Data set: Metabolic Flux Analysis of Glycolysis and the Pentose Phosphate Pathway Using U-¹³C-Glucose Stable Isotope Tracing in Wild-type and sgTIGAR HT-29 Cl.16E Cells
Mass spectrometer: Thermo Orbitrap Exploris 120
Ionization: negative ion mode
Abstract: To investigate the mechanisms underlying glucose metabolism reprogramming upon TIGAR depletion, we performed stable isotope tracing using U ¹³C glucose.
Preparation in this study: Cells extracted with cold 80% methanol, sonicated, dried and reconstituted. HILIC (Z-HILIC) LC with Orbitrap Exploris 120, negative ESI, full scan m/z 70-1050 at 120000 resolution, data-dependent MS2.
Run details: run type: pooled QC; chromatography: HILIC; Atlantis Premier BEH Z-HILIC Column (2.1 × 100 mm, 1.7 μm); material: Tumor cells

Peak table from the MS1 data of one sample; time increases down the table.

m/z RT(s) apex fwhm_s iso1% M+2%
118.0159 199 1.2e5 2 - -
119.0501 199 5.2e5 1 - -
189.0404 199 4.5e5 2 - -
217.0830 199 2.1e5 5 - -
464.0318 199 1.2e5 2 - -
344.0985 200 6.5e5 3 18 -
206.0492 200 5.0e5 3 - -
509.0896 200 1.8e5 5 - -
682.0933 200 1.5e5 4 - -
201.0710 200 4.6e5 4 - -
121.0295 200 3.7e5 7 - -
690.1633 200 3.5e5 4 29 -
291.0270 200 2.7e5 2 - -
490.0820 200 2.0e5 5 - -
203.0518 200 2.0e5 5 - -
893.2182 200 1.6e5 4 33 -
338.0558 200 1.5e5 4 - -
298.1297 200 1.4e5 5 - -
660.1106 200 1.3e5 4 - -
116.9286 201 1.2e6 8 - -
203.0869 201 1.1e6 4 - -
468.1002 201 6.6e5 3 26 -
624.1339 201 5.0e5 4 23 -
281.0182 201 4.2e5 3 - -
644.1368 201 3.9e5 4 31 29
136.0768 201 3.5e5 4 - -
992.2881 201 3.4e5 3 - -
827.1903 201 3.1e5 4 50 -
263.0730 201 2.8e5 5 - -
847.1918 201 2.6e5 3 - -
602.1522 201 2.6e5 3 - -
463.0633 201 2.2e5 5 - -
203.0742 201 2.0e5 4 - -
249.9813 201 1.9e5 3 - -
302.0729 201 1.4e5 5 - -
107.0503 201 1.4e5 4 - -
874.2117 201 1.3e5 3 - -
608.1604 201 1.2e6 4 24 -
421.0783 201 1.1e6 4 22 10
93.0346 201 1.1e6 4 8 -
93.0207 201 1.0e6 2 - -
789.2339 201 8.5e5 3 36 -
427.0862 201 6.3e5 5 22 -
441.0811 201 6.1e5 4 24 27
84.9907 201 5.5e5 2 - -
811.2161 201 5.4e5 3 33 -
217.9915 201 4.8e5 3 - -
72.0091 201 3.9e5 3 - -
112.0517 201 3.7e5 63 - -
145.0269 201 3.1e5 3 - -
80.0016 201 2.9e5 4 - -
279.9919 201 2.9e5 3 - -
671.1555 201 2.8e5 3 46 -
96.0203 201 2.8e5 3 - -
181.0642 201 2.6e5 2 - -
160.0377 201 2.4e5 5 - -
805.2060 201 2.2e5 3 46 -
135.0424 201 2.2e5 3 - -
500.6573 201 1.9e5 11 - -
121.0156 201 1.7e5 5 - -
457.0550 201 1.6e5 4 31 -
117.9287 201 1.6e5 6 - -
417.0601 201 1.4e5 4 - -
162.0560 201 1.2e5 4 - -
248.0541 201 1.2e5 3 - -
349.1015 202 9.4e5 3 13 -
307.1121 202 6.0e5 4 15 -
487.1083 202 4.1e5 5 30 -
229.1346 202 3.8e5 4 - -
218.0225 202 3.1e5 5 - -
484.0738 202 2.0e5 3 38 -
501.6648 202 1.9e5 12 65 -
666.1183 202 1.8e5 4 39 -
706.1362 202 1.6e5 4 - -
106.0425 202 1.6e5 3 - -
100.9336 202 1.5e5 3 - -
74.0248 202 4.9e5 4 - -
186.9971 202 2.1e5 4 - -
630.1421 202 1.9e5 5 - -
362.1456 203 3.4e5 3 - -
443.0602 203 2.6e5 5 - -
569.1111 203 1.7e5 5 - -
360.1300 203 1.6e5 4 - -
176.0565 203 1.6e5 4 - -
300.0392 203 1.5e5 5 - -
322.0783 203 1.4e5 5 - -
284.0516 203 1.0e6 6 14 -
366.0546 203 5.5e5 6 - -
448.0578 203 3.7e5 3 17 -
371.1366 203 3.4e5 2 - -
300.0257 203 1.8e5 6 - -
182.0750 203 1.3e5 3 - -
591.0928 203 1.2e5 5 - -
305.0231 203 1.8e5 2 - -
342.0102 203 1.8e5 3 - -
530.0607 203 1.8e5 2 - -
143.9915 203 1.7e5 2 - -
223.0202 203 1.5e5 2 - -
382.0285 203 1.3e5 3 - -
464.0315 203 1.2e5 2 - -
